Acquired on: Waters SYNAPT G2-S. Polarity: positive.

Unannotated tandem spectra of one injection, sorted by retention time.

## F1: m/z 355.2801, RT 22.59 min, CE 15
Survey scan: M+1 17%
mz=56.063 int=43, mz=89.100 int=42, mz=93.882 int=41, mz=101.096 int=68, mz=121.142 int=41,
mz=131.118 int=44, mz=135.852 int=64, mz=184.048 int=41, mz=199.033 int=44, mz=200.867 int=55,
mz=209.220 int=74, mz=210.758 int=83, mz=248.850 int=82, mz=256.157 int=58, mz=257.322 int=59,
mz=264.776 int=62, mz=272.854 int=42, mz=275.964 int=42, mz=282.862 int=55, mz=291.308 int=47,
mz=307.923 int=100, mz=308.120 int=68, mz=310.752 int=41, mz=311.164 int=47, mz=319.227 int=39,
mz=323.651 int=50, mz=327.690 int=86, mz=352.318 int=41

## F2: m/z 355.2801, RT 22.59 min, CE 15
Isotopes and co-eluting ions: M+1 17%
mz=91.053 int=54, mz=93.069 int=45, mz=95.084 int=26, mz=109.100 int=98, mz=111.077 int=26,
mz=125.056 int=26, mz=173.130 int=32, mz=185.155 int=28, mz=203.102 int=58, mz=213.144 int=33,
mz=231.140 int=25, mz=244.222 int=33, mz=254.243 int=33, mz=266.994 int=67, mz=323.179 int=100,
mz=340.178 int=30

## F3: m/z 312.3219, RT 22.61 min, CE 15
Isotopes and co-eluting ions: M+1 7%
mz=74.899 int=16, mz=78.942 int=13, mz=102.138 int=4, mz=112.026 int=6, mz=119.084 int=5,
mz=149.020 int=10, mz=158.815 int=9, mz=158.850 int=4, mz=158.935 int=5, mz=160.051 int=4,
mz=167.892 int=4, mz=177.231 int=5, mz=191.113 int=5, mz=217.772 int=8, mz=219.062 int=6,
mz=238.783 int=4, mz=259.153 int=4, mz=260.234 int=10, mz=267.142 int=5, mz=268.171 int=8,
mz=274.765 int=4, mz=278.001 int=6, mz=286.772 int=4, mz=287.826 int=6, mz=293.289 int=4,
mz=300.316 int=7, mz=308.346 int=5, mz=312.323 int=100

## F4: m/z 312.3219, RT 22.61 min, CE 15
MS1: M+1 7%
mz=133.097 int=4, mz=208.210 int=6, mz=210.043 int=4, mz=215.217 int=5, mz=219.791 int=4,
mz=223.070 int=3, mz=227.133 int=3, mz=267.161 int=9, mz=282.994 int=5, mz=299.258 int=6,
mz=312.321 int=100

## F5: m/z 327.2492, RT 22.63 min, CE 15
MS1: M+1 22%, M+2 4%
mz=96.098 int=24, mz=120.134 int=100, mz=122.886 int=59, mz=123.976 int=22, mz=143.878 int=17,
mz=187.125 int=16, mz=190.070 int=63, mz=190.969 int=39, mz=195.084 int=23, mz=203.106 int=27,
mz=210.752 int=18, mz=215.024 int=25, mz=228.098 int=35, mz=290.988 int=37, mz=305.832 int=22,
mz=311.058 int=18, mz=317.765 int=20

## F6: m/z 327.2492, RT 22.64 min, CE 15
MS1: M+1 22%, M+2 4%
mz=71.886 int=36, mz=129.073 int=58, mz=135.025 int=100, mz=157.100 int=35, mz=187.124 int=46,
mz=206.071 int=30, mz=212.099 int=46, mz=216.029 int=48, mz=268.016 int=32, mz=269.118 int=38

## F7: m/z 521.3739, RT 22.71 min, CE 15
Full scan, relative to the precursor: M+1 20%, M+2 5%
mz=128.978 int=8, mz=197.947 int=5, mz=204.061 int=7, mz=217.953 int=8, mz=262.298 int=9,
mz=273.027 int=5, mz=276.001 int=4, mz=283.064 int=7, mz=284.179 int=5, mz=304.004 int=6,
mz=311.959 int=7, mz=317.066 int=7, mz=327.255 int=9, mz=340.796 int=6, mz=349.227 int=8,
mz=355.277 int=14, mz=377.257 int=6, mz=378.261 int=5, mz=385.472 int=11, mz=425.463 int=7,
mz=443.251 int=6, mz=453.786 int=5, mz=468.068 int=5, mz=491.283 int=5, mz=504.283 int=5,
mz=504.396 int=7, mz=505.412 int=7, mz=521.370 int=100

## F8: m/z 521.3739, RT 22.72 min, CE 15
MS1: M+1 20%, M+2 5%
mz=109.102 int=5, mz=127.112 int=5, mz=136.017 int=4, mz=191.902 int=7, mz=219.088 int=13,
mz=226.875 int=10, mz=229.275 int=5, mz=234.144 int=6, mz=264.064 int=5, mz=271.819 int=6,
mz=274.934 int=4, mz=279.236 int=12, mz=306.168 int=5, mz=310.240 int=7, mz=314.869 int=11,
mz=327.248 int=9, mz=339.288 int=6, mz=355.282 int=23, mz=356.275 int=8, mz=372.329 int=5,
mz=379.965 int=7, mz=388.024 int=7, mz=394.696 int=10, mz=422.138 int=6, mz=428.074 int=5,
mz=474.725 int=6, mz=500.271 int=4, mz=521.378 int=100

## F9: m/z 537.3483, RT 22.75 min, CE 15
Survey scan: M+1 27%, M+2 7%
mz=52.998 int=25, mz=81.110 int=36, mz=107.083 int=22, mz=127.862 int=23, mz=155.086 int=28,
mz=163.900 int=29, mz=171.956 int=23, mz=175.142 int=23, mz=205.968 int=27, mz=329.112 int=23,
mz=382.328 int=24, mz=388.215 int=25, mz=404.804 int=23, mz=404.883 int=23, mz=407.446 int=32,
mz=408.046 int=23, mz=440.476 int=28, mz=451.871 int=41, mz=457.462 int=27, mz=464.995 int=23,
mz=474.507 int=26, mz=487.521 int=29, mz=498.124 int=27, mz=520.293 int=27, mz=522.603 int=49,
mz=525.188 int=33, mz=531.387 int=29, mz=537.347 int=100

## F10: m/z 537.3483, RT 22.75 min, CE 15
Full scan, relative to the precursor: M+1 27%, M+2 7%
mz=94.883 int=42, mz=117.016 int=43, mz=130.863 int=36, mz=151.101 int=31, mz=171.906 int=28,
mz=206.981 int=24, mz=219.173 int=22, mz=231.105 int=36, mz=239.073 int=26, mz=243.108 int=22,
mz=255.168 int=26, mz=258.278 int=39, mz=288.250 int=28, mz=316.229 int=72, mz=334.971 int=60,
mz=362.836 int=26, mz=382.679 int=35, mz=406.680 int=42, mz=415.264 int=60, mz=425.710 int=33,
mz=428.681 int=69, mz=451.461 int=44, mz=452.115 int=32, mz=460.063 int=44, mz=486.761 int=100,
mz=511.533 int=33, mz=531.618 int=85, mz=537.348 int=25

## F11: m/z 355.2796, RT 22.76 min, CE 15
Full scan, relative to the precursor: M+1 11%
mz=59.909 int=60, mz=82.091 int=66, mz=104.949 int=37, mz=135.903 int=85, mz=157.824 int=43,
mz=165.054 int=75, mz=184.191 int=34, mz=194.872 int=52, mz=199.774 int=65, mz=200.832 int=35,
mz=208.880 int=89, mz=214.106 int=31, mz=229.096 int=55, mz=231.120 int=100, mz=237.249 int=57,
mz=242.952 int=37, mz=247.108 int=55, mz=255.228 int=80, mz=278.182 int=55, mz=291.174 int=35,
mz=291.192 int=80, mz=299.680 int=60, mz=300.231 int=49, mz=314.268 int=46, mz=318.121 int=46,
mz=318.890 int=45, mz=327.255 int=37, mz=339.023 int=40

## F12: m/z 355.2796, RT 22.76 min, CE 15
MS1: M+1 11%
mz=62.962 int=24, mz=91.054 int=63, mz=99.028 int=29, mz=119.052 int=22, mz=136.013 int=59,
mz=144.892 int=24, mz=148.075 int=46, mz=158.179 int=33, mz=181.010 int=41, mz=199.175 int=49,
mz=252.192 int=46, mz=294.872 int=30, mz=331.364 int=57, mz=347.704 int=51, mz=355.277 int=100

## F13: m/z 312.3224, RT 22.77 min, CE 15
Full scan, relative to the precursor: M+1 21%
mz=82.905 int=1, mz=96.073 int=1, mz=103.990 int=1, mz=126.960 int=1, mz=129.010 int=1,
mz=153.908 int=1, mz=174.013 int=1, mz=204.172 int=1, mz=208.987 int=1, mz=212.217 int=1,
mz=222.880 int=1, mz=223.118 int=1, mz=229.232 int=2, mz=231.059 int=1, mz=238.869 int=1,
mz=255.294 int=1, mz=258.180 int=1, mz=266.777 int=1, mz=274.076 int=1, mz=274.202 int=1,
mz=284.752 int=3, mz=287.824 int=1, mz=292.023 int=1, mz=292.338 int=1, mz=295.366 int=1,
mz=297.704 int=1, mz=298.006 int=1, mz=312.323 int=100

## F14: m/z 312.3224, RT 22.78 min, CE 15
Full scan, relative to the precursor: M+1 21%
mz=72.042 int=1, mz=91.056 int=1, mz=112.047 int=1, mz=115.084 int=1, mz=115.139 int=1,
mz=116.104 int=1, mz=123.093 int=1, mz=128.105 int=1, mz=132.081 int=1, mz=143.124 int=1,
mz=144.136 int=1, mz=178.068 int=1, mz=185.004 int=1, mz=196.119 int=1, mz=198.074 int=1,
mz=214.211 int=1, mz=226.899 int=1, mz=235.076 int=1, mz=239.024 int=1, mz=246.102 int=1,
mz=249.255 int=1, mz=258.904 int=1, mz=260.899 int=1, mz=267.749 int=2, mz=271.257 int=1,
mz=272.043 int=1, mz=279.038 int=1, mz=312.323 int=100

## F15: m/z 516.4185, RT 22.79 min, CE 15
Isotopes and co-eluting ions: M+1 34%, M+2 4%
mz=54.040 int=5, mz=96.030 int=4, mz=127.112 int=8, mz=131.858 int=4, mz=137.133 int=3,
mz=254.974 int=3, mz=271.780 int=3, mz=274.884 int=3, mz=281.265 int=7, mz=321.235 int=6,
mz=324.017 int=3, mz=327.250 int=47, mz=328.259 int=5, mz=329.245 int=4, mz=329.255 int=3,
mz=341.298 int=5, mz=350.179 int=4, mz=355.279 int=100, mz=356.281 int=7, mz=356.292 int=4,
mz=394.795 int=5, mz=408.329 int=3, mz=430.039 int=4, mz=454.871 int=4, mz=458.191 int=4,
mz=470.520 int=4, mz=470.530 int=4, mz=483.394 int=9

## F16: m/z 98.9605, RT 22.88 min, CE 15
mz=56.014 int=27, mz=75.012 int=40, mz=76.883 int=25, mz=77.873 int=38, mz=80.105 int=28,
mz=84.937 int=100

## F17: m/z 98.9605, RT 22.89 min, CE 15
mz=51.963 int=100, mz=62.673 int=38, mz=63.357 int=32, mz=66.804 int=49, mz=72.030 int=66,
mz=80.575 int=36

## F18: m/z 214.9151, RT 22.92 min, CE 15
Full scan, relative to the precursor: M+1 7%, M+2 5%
mz=92.953 int=100, mz=94.899 int=68, mz=134.926 int=52, mz=135.074 int=71, mz=135.929 int=74,
mz=136.933 int=71, mz=174.066 int=52, mz=175.075 int=48, mz=177.056 int=68

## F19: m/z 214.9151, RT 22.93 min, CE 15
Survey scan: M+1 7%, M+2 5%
mz=105.069 int=74, mz=130.930 int=100, mz=133.928 int=44, mz=176.016 int=68, mz=201.067 int=97

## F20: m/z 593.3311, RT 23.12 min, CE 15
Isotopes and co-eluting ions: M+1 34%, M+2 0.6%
mz=67.056 int=9, mz=108.847 int=11, mz=119.000 int=8, mz=124.847 int=11, mz=128.989 int=8,
mz=167.092 int=8, mz=176.847 int=12, mz=192.041 int=63, mz=222.049 int=16, mz=226.964 int=11,
mz=264.058 int=50, mz=267.962 int=8, mz=319.087 int=7, mz=323.082 int=8, mz=341.090 int=100,
mz=342.092 int=10, mz=404.662 int=7, mz=424.203 int=11, mz=431.182 int=8, mz=477.869 int=8,
mz=482.692 int=8, mz=499.345 int=9, mz=499.360 int=15, mz=512.081 int=8, mz=532.763 int=8,
mz=572.539 int=9, mz=581.476 int=10, mz=593.334 int=11

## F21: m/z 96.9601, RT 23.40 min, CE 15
mz=55.824 int=100, mz=71.740 int=85, mz=72.203 int=80, mz=84.422 int=91

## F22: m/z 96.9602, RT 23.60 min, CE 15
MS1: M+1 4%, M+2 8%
mz=55.632 int=30, mz=57.930 int=22, mz=60.202 int=16, mz=76.426 int=16, mz=82.108 int=14,
mz=85.403 int=13, mz=85.998 int=100, mz=94.559 int=22

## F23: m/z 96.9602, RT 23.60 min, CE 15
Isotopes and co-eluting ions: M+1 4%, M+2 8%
mz=70.347 int=100

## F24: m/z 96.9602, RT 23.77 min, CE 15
mz=50.368 int=100, mz=64.668 int=64, mz=72.953 int=69, mz=85.542 int=74, mz=89.900 int=67

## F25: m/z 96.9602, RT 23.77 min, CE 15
mz=54.983 int=42, mz=76.963 int=58, mz=80.232 int=100, mz=83.259 int=58, mz=86.047 int=42
